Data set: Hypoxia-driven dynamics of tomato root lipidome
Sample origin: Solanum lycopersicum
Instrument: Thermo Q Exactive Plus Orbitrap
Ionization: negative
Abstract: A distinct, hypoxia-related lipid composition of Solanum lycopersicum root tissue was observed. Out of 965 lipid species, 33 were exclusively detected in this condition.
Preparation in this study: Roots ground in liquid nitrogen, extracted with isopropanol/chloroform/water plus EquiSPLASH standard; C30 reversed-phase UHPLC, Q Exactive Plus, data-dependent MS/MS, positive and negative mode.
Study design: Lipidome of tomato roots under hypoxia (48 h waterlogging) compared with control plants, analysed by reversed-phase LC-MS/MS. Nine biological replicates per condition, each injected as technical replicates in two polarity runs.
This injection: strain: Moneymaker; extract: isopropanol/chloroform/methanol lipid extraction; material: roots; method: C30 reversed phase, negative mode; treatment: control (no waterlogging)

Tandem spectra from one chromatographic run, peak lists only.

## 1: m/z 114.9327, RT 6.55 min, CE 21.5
114.933 100
99.924 90
97.930 10
68.994 8
71.049 1
57.981 1

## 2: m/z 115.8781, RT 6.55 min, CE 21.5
99.924 100
70.295 10
115.878 7

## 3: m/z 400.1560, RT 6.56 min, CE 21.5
355.159 100
99.924 57
70.035 48
144.922 47
115.919 32
100.932 16
281.786 11
116.927 7
197.855 7
251.884 6
158.822 5

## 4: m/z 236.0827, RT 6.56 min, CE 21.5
178.040 100
176.024 84
103.919 50
174.009 33
199.850 18
190.928 16
236.084 16
91.930 15
87.924 14
177.811 11

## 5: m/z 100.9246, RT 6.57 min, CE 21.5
100.932 100
99.924 29
100.925 25
100.964 1

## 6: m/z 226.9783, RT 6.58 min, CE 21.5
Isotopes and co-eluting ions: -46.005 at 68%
112.984 100
69.880 18
68.994 8
99.924 5
158.974 4
218.839 3
195.916 3
74.015 3

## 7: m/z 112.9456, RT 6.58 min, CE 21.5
68.994 100

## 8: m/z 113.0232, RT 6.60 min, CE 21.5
68.994 100

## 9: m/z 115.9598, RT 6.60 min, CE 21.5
99.924 100
70.799 10
115.959 5

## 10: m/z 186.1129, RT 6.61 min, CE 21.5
186.113 100
125.096 72
70.912 18
158.892 9
142.897 5
139.889 4
143.070 4
53.999 3

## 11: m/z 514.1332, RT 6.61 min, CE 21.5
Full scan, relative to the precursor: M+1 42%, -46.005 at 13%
200.858 100
99.924 98
199.850 57
355.158 54
158.974 13
258.901 11
205.907 10
156.958 8
455.080 7
115.919 7
303.061 7
147.834 6

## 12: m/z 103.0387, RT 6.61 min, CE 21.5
100.925 100
57.033 84
103.039 52
99.924 41
59.012 15
86.050 14

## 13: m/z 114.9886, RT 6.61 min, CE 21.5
99.924 100
97.930 10
68.994 9
71.053 2
71.058 2
71.061 1

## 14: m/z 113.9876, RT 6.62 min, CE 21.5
68.994 100
69.998 85
97.930 45
70.055 16
113.988 15
70.060 7
73.993 2
61.050 2

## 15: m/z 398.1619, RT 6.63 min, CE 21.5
353.164 100
71.041 95
97.930 60
113.925 38
142.928 35
303.903 21
217.963 16

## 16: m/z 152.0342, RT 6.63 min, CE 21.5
152.034 100
91.930 67
92.928 13
93.946 12
105.009 11
114.023 10
125.100 9
109.941 9
124.061 8

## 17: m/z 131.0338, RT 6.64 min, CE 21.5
113.925 100
68.995 60
99.924 29
87.044 17
131.034 9
98.938 5
85.064 5
70.881 3
94.965 3

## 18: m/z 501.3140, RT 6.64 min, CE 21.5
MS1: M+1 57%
501.313 100
464.758 2
391.700 2
79.951 2

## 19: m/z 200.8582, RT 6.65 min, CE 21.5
200.859 100
99.924 8

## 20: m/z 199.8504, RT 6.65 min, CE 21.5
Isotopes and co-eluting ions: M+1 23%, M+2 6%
199.850 100
99.924 6
183.855 1

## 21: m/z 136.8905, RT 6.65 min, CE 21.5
136.891 100
69.884 12
93.033 10
75.874 1
61.034 1

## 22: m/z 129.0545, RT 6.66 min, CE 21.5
99.924 100
85.028 50
84.983 25
129.055 24
82.077 22
81.989 18

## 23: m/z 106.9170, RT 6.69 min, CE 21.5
106.917 100
89.924 35
65.997 19
54.974 15

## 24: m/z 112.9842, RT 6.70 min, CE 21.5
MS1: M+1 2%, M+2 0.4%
68.994 100
112.984 9
70.297 2

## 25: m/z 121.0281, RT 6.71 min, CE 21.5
121.028 100
94.028 4
71.968 3

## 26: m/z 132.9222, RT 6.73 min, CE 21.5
115.919 100
132.922 19
100.932 11
116.919 4
71.053 2

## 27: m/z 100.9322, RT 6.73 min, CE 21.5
100.932 100
99.924 22
100.925 21
100.902 1
100.966 1

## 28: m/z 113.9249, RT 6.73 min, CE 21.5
113.925 100
68.994 24
69.998 22
97.930 12
59.049 1
81.058 1
83.063 1

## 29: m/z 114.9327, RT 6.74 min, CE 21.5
114.933 100
99.924 86
97.930 11
68.994 11
53.009 1
112.092 1

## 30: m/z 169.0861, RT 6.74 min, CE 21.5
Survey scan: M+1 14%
125.096 100
169.086 40
97.064 10
71.049 9
125.060 8
123.080 5
89.903 5

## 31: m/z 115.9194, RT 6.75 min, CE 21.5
115.919 100
99.924 11

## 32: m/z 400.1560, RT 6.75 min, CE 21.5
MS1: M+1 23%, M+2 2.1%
355.158 100
99.924 61
144.922 41
115.919 36
100.932 12
116.927 3
355.224 2
356.165 1
262.705 1
192.773 1

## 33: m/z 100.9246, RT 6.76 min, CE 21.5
100.925 100
83.930 2

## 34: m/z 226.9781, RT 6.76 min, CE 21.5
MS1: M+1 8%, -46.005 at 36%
112.984 100
68.994 8
115.919 4
197.855 3
182.867 2
136.043 2
158.974 2
53.007 2
122.154 2

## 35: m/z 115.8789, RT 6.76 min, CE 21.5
99.924 100

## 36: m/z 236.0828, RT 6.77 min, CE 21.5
178.040 100
176.025 63
103.919 45
236.083 34
199.851 23
91.930 23
107.925 17
145.930 17
190.928 15
174.009 15
87.924 14

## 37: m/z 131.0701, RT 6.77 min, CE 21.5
113.925 100
99.924 29
87.044 15
131.070 11
71.054 9
98.938 7
85.064 6
71.059 5
71.062 5
86.888 3
127.090 3
111.990 3

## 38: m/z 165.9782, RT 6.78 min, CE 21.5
165.978 100
116.927 2
54.956 2

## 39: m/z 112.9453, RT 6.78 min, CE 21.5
68.994 100

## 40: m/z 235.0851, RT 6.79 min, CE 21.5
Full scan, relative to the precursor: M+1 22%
145.016 100
199.851 88
146.959 47
103.919 47
90.932 43
134.893 37
128.984 33
69.054 28

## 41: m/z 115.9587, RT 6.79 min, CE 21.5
99.924 100
115.962 6

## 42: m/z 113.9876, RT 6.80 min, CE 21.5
68.994 100
69.998 82
97.930 48
113.988 17
59.049 4

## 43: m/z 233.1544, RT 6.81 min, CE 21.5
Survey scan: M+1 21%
233.154 100
68.974 12
68.970 6
188.943 1

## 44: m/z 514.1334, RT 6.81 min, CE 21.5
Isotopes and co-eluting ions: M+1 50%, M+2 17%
99.924 100
200.858 91
199.850 69
355.158 59
70.879 16
455.083 14
156.959 11
158.974 11
115.920 10
70.883 10
258.899 9
116.927 7
111.871 5

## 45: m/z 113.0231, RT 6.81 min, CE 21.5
68.994 100
69.670 2

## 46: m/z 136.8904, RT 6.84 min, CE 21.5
136.891 100
69.883 10
93.033 10
69.887 3
96.130 1
57.999 1

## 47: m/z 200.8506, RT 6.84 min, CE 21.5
99.924 100

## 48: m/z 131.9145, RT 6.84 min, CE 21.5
115.919 100
99.924 7
100.932 6
69.931 4
69.927 1

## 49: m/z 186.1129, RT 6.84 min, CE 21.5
186.113 100
125.096 73
158.892 16
142.897 6
115.919 6
139.887 5
131.142 5

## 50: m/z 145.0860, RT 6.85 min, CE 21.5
115.919 100
100.932 71
116.919 10
101.932 8
99.924 7
116.927 4
101.059 2
83.049 2
101.939 1

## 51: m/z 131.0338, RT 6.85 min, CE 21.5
113.925 100
99.924 32
87.044 21
71.056 12
131.034 9
98.937 6
71.060 5
71.063 4
85.028 4
85.064 4

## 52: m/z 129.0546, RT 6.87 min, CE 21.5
99.924 100
85.028 73
84.984 29
129.054 27
84.937 26
80.987 19
99.918 18
108.001 18

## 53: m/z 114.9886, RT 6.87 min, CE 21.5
99.924 100
97.930 9
68.994 7
70.947 4
99.894 1

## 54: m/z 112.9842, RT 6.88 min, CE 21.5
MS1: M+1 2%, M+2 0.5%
68.994 100
112.984 10
70.299 1

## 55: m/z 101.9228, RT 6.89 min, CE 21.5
99.924 100
101.923 55

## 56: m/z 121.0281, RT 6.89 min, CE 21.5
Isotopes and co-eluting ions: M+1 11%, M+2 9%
121.028 100
94.028 4
100.924 4

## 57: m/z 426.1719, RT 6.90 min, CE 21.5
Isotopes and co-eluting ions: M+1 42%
381.173 100
99.924 71
144.922 46
115.919 37
70.090 30
100.932 21
70.094 9
245.860 5
241.074 5
105.056 4
106.023 4

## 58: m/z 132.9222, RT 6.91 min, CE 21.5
115.919 100
132.922 20
100.932 9
116.920 5
71.052 2

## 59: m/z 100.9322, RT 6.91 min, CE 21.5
100.932 100
99.924 24
100.925 22
100.898 1

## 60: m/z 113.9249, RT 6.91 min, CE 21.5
113.925 100
68.994 19
69.998 16
97.930 13
59.049 1
90.086 1

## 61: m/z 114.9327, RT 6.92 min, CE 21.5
114.933 100
99.924 83
97.930 10
68.994 9

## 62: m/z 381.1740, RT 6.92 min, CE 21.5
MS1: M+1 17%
381.174 100
116.927 8
70.880 4
337.183 2
99.924 1
115.919 1
116.878 1
169.186 1

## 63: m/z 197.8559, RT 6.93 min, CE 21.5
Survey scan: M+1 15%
197.856 100
153.091 3
97.930 3
99.924 3
53.027 2

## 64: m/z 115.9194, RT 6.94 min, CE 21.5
115.919 100
99.924 12

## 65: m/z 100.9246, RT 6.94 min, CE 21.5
100.932 100
99.924 29
100.925 26
100.966 1
100.896 1
100.902 1

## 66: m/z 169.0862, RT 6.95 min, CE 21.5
125.096 100
169.086 42
125.060 11
97.065 8

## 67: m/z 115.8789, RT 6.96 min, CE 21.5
99.924 100
115.878 6

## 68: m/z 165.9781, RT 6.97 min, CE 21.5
165.978 100
116.927 3
78.887 2
151.901 2

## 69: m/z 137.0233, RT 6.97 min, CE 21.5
70.065 100
137.023 81
93.033 69
70.069 32
100.028 15
93.044 13
102.885 12

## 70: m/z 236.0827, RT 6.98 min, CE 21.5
178.040 100
176.024 76
103.919 41
174.009 22
236.084 19
199.851 19
145.929 19
91.930 17
190.927 14

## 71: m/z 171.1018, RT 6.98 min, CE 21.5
127.075 100
171.102 98
71.054 39
71.059 24
71.062 22
109.064 18
115.919 12
66.906 12

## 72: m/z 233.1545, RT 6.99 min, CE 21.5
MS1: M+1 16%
233.154 100
144.952 1

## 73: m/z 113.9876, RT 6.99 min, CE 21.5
68.994 100
69.998 88
97.930 60
113.988 14
50.927 3

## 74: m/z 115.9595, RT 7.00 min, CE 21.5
99.924 100
